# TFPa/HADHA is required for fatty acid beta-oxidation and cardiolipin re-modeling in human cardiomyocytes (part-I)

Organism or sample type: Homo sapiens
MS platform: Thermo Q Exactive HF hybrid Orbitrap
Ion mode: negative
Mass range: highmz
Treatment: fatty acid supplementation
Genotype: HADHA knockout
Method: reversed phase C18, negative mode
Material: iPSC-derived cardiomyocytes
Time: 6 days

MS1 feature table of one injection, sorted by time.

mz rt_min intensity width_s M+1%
1742.054 4.29 4.5e4 4 -
1596.067 4.29 3.9e4 4 88
1699.056 4.29 2.0e4 2 73
1720.073 4.29 7.4e4 5 -
1768.073 4.29 5.2e4 5 88
1606.040 4.29 3.5e4 3 136
1576.107 4.29 2.6e4 5 -
1633.062 4.30 4.6e4 6 -
1645.052 4.30 4.5e4 5 -
1620.042 4.30 2.9e4 3 -
1513.032 4.30 2.7e4 3 -
1503.062 4.30 2.5e4 6 -
1667.025 4.30 2.1e4 4 -
1600.116 4.30 2.0e4 4 75
1642.008 4.30 1.8e4 2 128
1233.777 4.31 3.0e4 3 -
1231.769 4.32 1.1e5 3 76
1718.055 4.32 5.5e4 6 123
1708.094 4.32 4.0e4 4 88
1372.806 4.33 1.9e4 3 -
1371.804 4.34 2.6e4 3 -
1794.091 4.34 6.2e4 3 113
1575.101 4.34 5.5e4 5 -
1644.026 4.34 2.9e4 5 -
1690.009 4.34 1.7e4 5 116
1774.117 4.34 8.5e4 2 40
1621.051 4.34 7.2e4 5 74
1610.075 4.34 7.0e4 7 95
1646.062 4.34 7.0e4 3 -
1589.061 4.34 6.9e4 6 85
1524.086 4.34 6.6e4 2 76
1765.053 4.34 4.8e4 4 -
1668.036 4.34 4.5e4 3 162
1798.132 4.34 4.4e4 2 107
1820.111 4.34 2.8e4 2 108
1523.077 4.34 2.8e4 2 -
1514.039 4.34 2.6e4 6 103
1530.085 4.34 2.5e4 3 55
1545.060 4.34 2.2e4 3 89
1539.048 4.35 5.5e4 4 148
1701.069 4.35 2.3e4 3 -
1638.090 4.35 5.1e4 5 -
1692.032 4.35 4.9e4 3 -
1504.063 4.35 4.4e4 3 90
1571.037 4.35 3.6e4 3 94
1538.038 4.35 2.9e4 3 -
1714.024 4.35 2.6e4 3 -
1556.110 4.35 2.4e4 3 -
1779.063 4.35 1.8e4 2 -
1570.091 4.35 1.8e4 3 -
1601.100 4.35 1.7e4 4 -
1603.087 4.35 1.7e4 3 -
1555.088 4.36 2.4e4 3 -
1593.011 4.36 1.8e4 2 96
1518.077 4.37 6.1e4 3 101
1676.089 4.37 3.6e4 3 -
1651.051 4.37 2.4e4 3 -
1557.117 4.37 1.9e4 2 45
1521.062 4.37 1.9e4 3 -
1464.023 4.37 1.9e4 2 80
1494.037 4.37 1.8e4 2 99
1394.900 4.37 1.7e4 2 171
1307.745 4.37 1.3e5 3 73
1353.751 4.37 1.3e5 3 75
1586.043 4.37 1.1e5 3 107
1715.031 4.37 8.6e4 3 103
1293.729 4.37 7.9e4 3 74
1367.767 4.37 7.9e4 3 68
1614.076 4.37 6.1e4 3 -
1339.734 4.37 4.2e4 3 76
1955.271 4.37 4.0e4 2 120
1343.725 4.37 3.6e4 3 65
1247.723 4.37 3.6e4 3 88
1624.030 4.37 3.4e4 3 77
1283.702 4.37 2.9e4 3 65
1582.128 4.37 2.4e4 2 78
1389.748 4.37 2.3e4 3 72
1709.012 4.37 2.3e4 2 96
1385.724 4.37 2.2e4 3 73
1375.734 4.37 2.0e4 3 77
1729.081 4.37 1.8e4 3 -
1776.064 4.37 2.3e4 2 129
1323.714 4.37 2.1e4 3 74
1547.028 4.37 2.0e4 2 71
1369.777 4.38 1.7e4 3 -
1591.075 4.38 4.0e4 6 66
1257.783 4.38 1.8e4 3 82
1640.091 4.38 1.7e4 1 -
1743.065 4.39 1.1e5 2 -
1766.055 4.39 6.6e4 1 80
1826.072 4.39 3.2e4 1 91
1508.002 4.39 2.7e4 4 73
1760.030 4.39 2.1e4 1 -
1816.075 4.39 2.8e4 1 126
1852.043 4.39 2.5e4 1 -
1632.155 4.39 2.4e4 1 -
1709.102 4.39 2.4e4 1 -
1579.988 4.39 1.7e4 5 -
1876.087 4.39 1.1e5 1 97
1597.045 4.39 5.5e4 2 108
